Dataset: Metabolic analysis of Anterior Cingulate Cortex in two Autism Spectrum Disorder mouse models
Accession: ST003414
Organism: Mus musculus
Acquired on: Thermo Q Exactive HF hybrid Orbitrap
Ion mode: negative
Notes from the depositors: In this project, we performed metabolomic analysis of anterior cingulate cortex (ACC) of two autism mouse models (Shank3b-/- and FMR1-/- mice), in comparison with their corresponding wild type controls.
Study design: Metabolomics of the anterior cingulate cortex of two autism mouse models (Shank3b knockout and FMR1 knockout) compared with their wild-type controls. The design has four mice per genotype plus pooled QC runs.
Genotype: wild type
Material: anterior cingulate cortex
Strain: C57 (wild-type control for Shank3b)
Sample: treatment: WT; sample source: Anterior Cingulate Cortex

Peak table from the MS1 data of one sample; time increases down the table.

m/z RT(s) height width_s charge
952.6965 903 5.6e5 2 -
165.0359 903 5.5e5 5 -
464.2854 903 5.1e5 6 -
532.2334 903 3.9e5 4 -
583.3805 903 3.8e5 6 -
267.2340 903 3.8e5 10 -
176.0596 903 2.7e5 10 -
101.9341 903 3.9e5 15 -
271.2286 903 3.1e5 10 -
110.9762 903 2.8e5 4 -
204.0909 904 5.5e5 17 -
230.8698 904 3.6e5 3 -
647.3310 904 3.5e5 9 -
667.4809 904 3.5e5 4 -
131.9448 904 3.5e5 19 -
485.2254 904 3.3e5 13 -
568.3625 904 2.5e5 6 -
879.6769 904 2.1e5 3 -
531.2313 904 8.2e5 9 -
608.3226 904 4.3e5 4 -
757.3339 904 4.2e5 4 -
253.2181 904 3.9e5 33 -
115.8993 904 3.6e5 3 -
115.9440 904 3.3e5 16 -
594.3429 904 3.2e5 5 -
794.5728 904 1.9e5 7 -
117.9255 904 1.9e5 9 -
437.2898 905 7.6e5 4 -
696.3751 905 4.5e5 6 -
610.4281 905 4.1e5 97 -
606.3794 905 3.1e5 6 -
379.2159 905 2.8e5 7 -
179.1083 905 2.4e5 34 -
394.2345 905 2.3e5 6 -
207.9792 905 1.7e5 110 -
914.5066 905 1.5e5 11 1
257.2402 905 1.4e5 17 -
236.9779 905 1.3e5 14 -
870.5149 905 1.2e5 9 -
409.2457 906 9.5e5 10 1
415.3080 906 6.1e5 6 1
349.2243 906 4.3e5 10 -
115.9230 906 3.5e5 18 -
546.2830 906 3.3e5 6 -
299.2596 906 3.1e5 6 -
817.5824 906 2.9e5 14 -
241.2179 906 2.7e5 53 -
555.3509 906 2.1e5 7 -
383.2102 906 2.0e5 17 -
867.5975 906 2.0e5 23 -
748.5308 907 1.0e6 14 1
580.3270 907 6.7e5 6 1
338.2170 907 6.4e5 5 -
511.3056 907 5.2e5 5 -
641.2407 907 3.8e5 6 1
346.2476 907 3.4e5 14 -
115.9249 907 2.1e5 9 -
640.2422 907 2.0e5 6 -
433.2594 907 2.0e5 16 -
676.3848 907 2.0e5 8 -
432.2629 907 1.9e5 14 -
301.2382 907 1.7e5 13 -
319.2649 908 2.4e5 6 -
287.2226 908 2.2e5 13 -
840.5785 908 2.2e5 19 1
652.3857 908 1.9e5 6 -
669.4613 908 1.4e5 4 -
388.2561 908 1.3e5 14 -
433.3335 908 1.3e5 8 -
435.2539 908 1.1e5 12 -
434.2597 908 1.0e5 10 -
596.3589 909 5.9e5 9 1
610.3758 909 1.9e5 8 1
650.3335 909 1.1e5 5 -
351.2521 909 1.0e5 4 -
636.3534 909 3.2e5 12 -
430.1588 909 2.5e5 16 -
736.4069 909 2.3e5 8 1
634.3383 909 2.2e5 8 -
418.2478 909 1.9e5 17 -
432.1567 909 1.5e5 15 -
419.2445 910 2.7e5 16 -
389.2529 910 1.9e5 15 1
413.2896 910 1.4e5 5 -
389.2686 910 1.3e5 5 -
562.3146 910 1.2e5 4 -
904.5584 910 1.0e5 9 -
453.2906 911 9.0e5 6 1
698.4268 911 5.6e5 6 -
712.4432 911 3.9e5 6 1
620.3589 911 2.0e5 9 -
376.2362 911 1.8e5 18 -
407.1907 911 1.7e5 5 -
666.4007 911 1.7e5 8 -
567.4763 911 1.7e5 5 -
620.3932 911 1.2e5 5 -
367.3588 912 1.9e5 11 -
680.4166 912 1.9e5 7 -
592.3637 912 1.6e5 8 -
497.3168 913 4.4e5 7 1
